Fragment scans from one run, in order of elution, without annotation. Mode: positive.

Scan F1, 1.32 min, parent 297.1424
145.0640	122
177.1020	107
187.1072	164
192.0277	271
218.0399	139
232.0629	109
244.0567	145
246.0708	111
262.0688	277
264.0817	118
278.0930	128
295.1220	210
295.1632	323
297.1420	1000

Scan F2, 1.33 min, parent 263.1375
118.0850	65
120.0736	73
163.0865	121
164.0913	56
165.0930	59
188.0860	56
227.0472	56
233.0902	67
239.1075	52
239.9630	81
243.0587	54
243.1254	52
253.0779	72
263.1395	1000

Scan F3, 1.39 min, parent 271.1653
78.9442	36
86.0961	36
135.0562	30
144.1012	36
154.0891	36
185.1056	30
211.1432	31
223.8901	28
224.1025	42
231.7857	30
234.0802	31
254.0669	34
254.1017	45
271.1653	1000

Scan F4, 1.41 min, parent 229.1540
86.0965	466
87.0458	84
111.1003	87
116.0693	646
140.0947	91
164.0163	87
164.0580	87
182.0803	114
182.1233	151
184.0977	96
191.1166	126
193.0503	80
204.9576	80
229.1519	1000

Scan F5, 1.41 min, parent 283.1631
84.0806	166
86.0954	166
123.0436	141
138.1315	94
150.0586	110
166.0857	122
169.0421	156
183.1138	108
217.0478	113
223.0923	115
253.7570	113
265.1054	98
273.1624	103
283.1641	1000

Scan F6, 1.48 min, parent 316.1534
114.0640	185
162.0567	64
184.0740	82
185.0824	86
211.0824	110
216.1023	74
259.1192	62
277.1320	194
284.1219	62
285.1363	176
302.1272	65
314.1317	130
314.2073	118
316.1537	1000

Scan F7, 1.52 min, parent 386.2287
86.0967	71
130.0519	63
156.0742	92
178.0521	68
197.0953	64
203.0469	66
214.1107	57
217.0791	58
340.2194	135
384.1162	77
384.1349	105
384.1780	82
384.2283	101
386.2290	1000

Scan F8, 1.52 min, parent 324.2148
131.0872	60
189.1009	84
207.1173	80
218.0725	64
258.1672	85
263.1049	67
287.1045	61
288.2000	74
306.2066	196
307.2099	68
322.0682	76
322.1562	116
322.6729	73
324.2139	1000

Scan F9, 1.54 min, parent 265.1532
109.0635	169
120.0797	1000
145.0549	169
148.1201	142
150.0541	138
162.0527	150
175.0537	154
177.0618	303
218.8119	150
219.1584	142
221.0529	189
247.0645	165
247.0926	142
265.1556	653

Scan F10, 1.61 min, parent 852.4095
181.0436	79
219.1373	86
317.1335	96
317.9223	55
550.2746	61
636.3110	98
637.3081	75
675.9780	91
808.0014	1000
808.9984	165
810.0041	60
849.2957	62
850.0549	323
852.4046	312

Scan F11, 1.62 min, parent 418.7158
86.0972	725
102.0553	195
132.1011	232
184.0705	1000
190.1121	201
225.0986	138
272.0880	152
299.1218	186
311.1399	146
312.0849	143
416.1546	152
416.2371	140
416.6839	169
418.7106	330

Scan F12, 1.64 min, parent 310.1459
84.0783	20
146.0269	188
147.0308	21
147.1185	18
212.0669	23
263.1386	24
265.1505	17
272.1599	18
291.1748	17
292.0742	16
293.1500	19
308.1080	48
308.1584	83
310.1455	1000

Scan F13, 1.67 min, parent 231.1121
130.0639	269
143.0720	266
144.0787	271
146.0610	109
155.0674	133
158.0946	809
159.0961	133
169.0849	141
170.0919	120
188.0680	338
191.0868	88
214.0866	489
229.0856	170
231.1094	1000

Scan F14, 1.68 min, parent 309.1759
110.0716	175
116.0668	222
129.1043	145
159.0739	354
166.0823	203
209.1281	169
211.1001	132
244.1263	138
258.8062	135
273.1139	169
291.1276	323
307.1343	228
307.1676	622
309.1782	1000

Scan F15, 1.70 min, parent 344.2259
118.0878	433
193.0733	993
211.0890	610
213.1280	454
219.0898	475
223.0853	518
239.0761	695
247.0781	418
283.1040	489
293.0919	582
301.1188	851
311.1022	922
329.1096	1000
342.1974	468

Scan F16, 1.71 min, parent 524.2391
86.0956	65
184.0731	1000
185.0733	90
187.1440	153
215.1389	73
235.0700	62
299.0959	63
352.1485	68
504.2163	98
508.0005	62
521.2527	103
522.1406	70
522.2975	65
524.2385	506

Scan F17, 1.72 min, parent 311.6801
102.9258	320
120.0781	393
130.0656	484
131.0757	410
208.0970	459
236.0909	1000
236.1159	353
239.1493	525
250.1077	393
253.1120	410
278.1060	795
300.6972	336
302.6826	443
310.1382	426

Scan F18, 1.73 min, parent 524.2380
86.0959	58
126.0563	49
154.0521	40
184.0727	1000
185.0777	72
187.1455	98
215.1363	102
352.1473	53
482.1862	54
504.2176	46
507.4962	52
521.2308	51
524.2371	523

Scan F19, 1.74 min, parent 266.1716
110.0712	267
149.0040	151
163.0403	196
191.1194	271
204.1341	240
206.1145	156
207.0999	244
214.0399	151
217.1370	169
219.1210	204
235.1133	178
238.0982	151
253.1435	156
266.1725	1000

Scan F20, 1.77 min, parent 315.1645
114.0649	1000
149.0568	136
208.0955	95
236.0947	149
250.1062	66
254.1261	71
260.0893	61
270.1423	61
278.1054	93
279.1104	91
297.1623	67
313.1398	129
313.2144	64
315.1662	757

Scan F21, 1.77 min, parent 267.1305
90.0477	182
118.0686	188
141.0511	291
163.1173	200
186.0538	333
191.0724	249
204.1379	1000
226.0462	182
234.0114	206
245.1352	182
248.1287	224
249.0968	261
251.0687	285
254.1326	200

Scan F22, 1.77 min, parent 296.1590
137.0552	372
147.1209	287
166.1053	264
180.1003	520
220.1040	271
221.0852	357
222.0836	333
240.1557	310
246.1512	364
261.1684	271
279.1028	310
287.1179	295
294.1723	566
296.1572	1000

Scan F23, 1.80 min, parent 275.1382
95.0613	72
118.0535	76
131.9712	72
132.0817	61
154.1181	63
171.0681	61
185.0415	95
210.1663	80
217.0756	72
230.1757	67
233.0879	74
261.0533	69
273.1384	101
275.1401	1000

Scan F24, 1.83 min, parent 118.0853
101.0589	37
118.0863	1000

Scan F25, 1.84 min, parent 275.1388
209.0325	149
214.1134	136
237.1321	141
243.1537	161
248.0948	149
255.1710	174
256.1161	190
257.0380	145
258.1215	132
259.0999	149
267.1349	141
268.1185	211
273.1795	1000
275.1388	905

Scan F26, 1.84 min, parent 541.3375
148.0522	30
151.0756	53
176.0496	27
191.0695	332
248.1271	62
362.2399	36
377.2553	106
451.4947	53
507.4973	63
525.3212	33
539.1561	49
539.2853	62
539.3256	59
541.3394	1000

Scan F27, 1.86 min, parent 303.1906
131.0816	240
144.1020	1000
172.0719	218
233.1523	262
238.1026	205
251.1608	292
266.0285	314
269.1717	668
271.0641	231
283.1038	218
284.1869	192
301.1038	258
301.1464	218
303.1927	751

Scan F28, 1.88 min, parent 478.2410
116.0717	42
119.0843	47
146.0586	549
147.0641	72
192.0648	1000
193.0676	137
193.1194	54
204.0912	42
269.1730	399
270.1833	46
375.1689	42
475.1661	44
476.1718	93
476.2298	113

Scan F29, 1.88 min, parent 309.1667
86.0964	1000
101.0562	340
116.0731	649
129.0986	394
148.1149	458
160.0475	362
180.1216	415
189.0167	383
200.1140	574
212.0710	351
225.0961	489
229.0795	415
242.0907	351
257.2455	426

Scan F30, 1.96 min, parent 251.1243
99.0305	83
132.0737	70
138.0588	118
150.1123	100
153.0525	75
190.0299	75
192.0522	75
198.0864	70
200.0984	80
206.0585	93
222.0045	73
240.1065	75
248.1261	80
251.1240	1000

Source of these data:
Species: Mus musculus
Acquired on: maXis
Sample: material: feces; treatment: poly I:C, no Streptococcus
Project: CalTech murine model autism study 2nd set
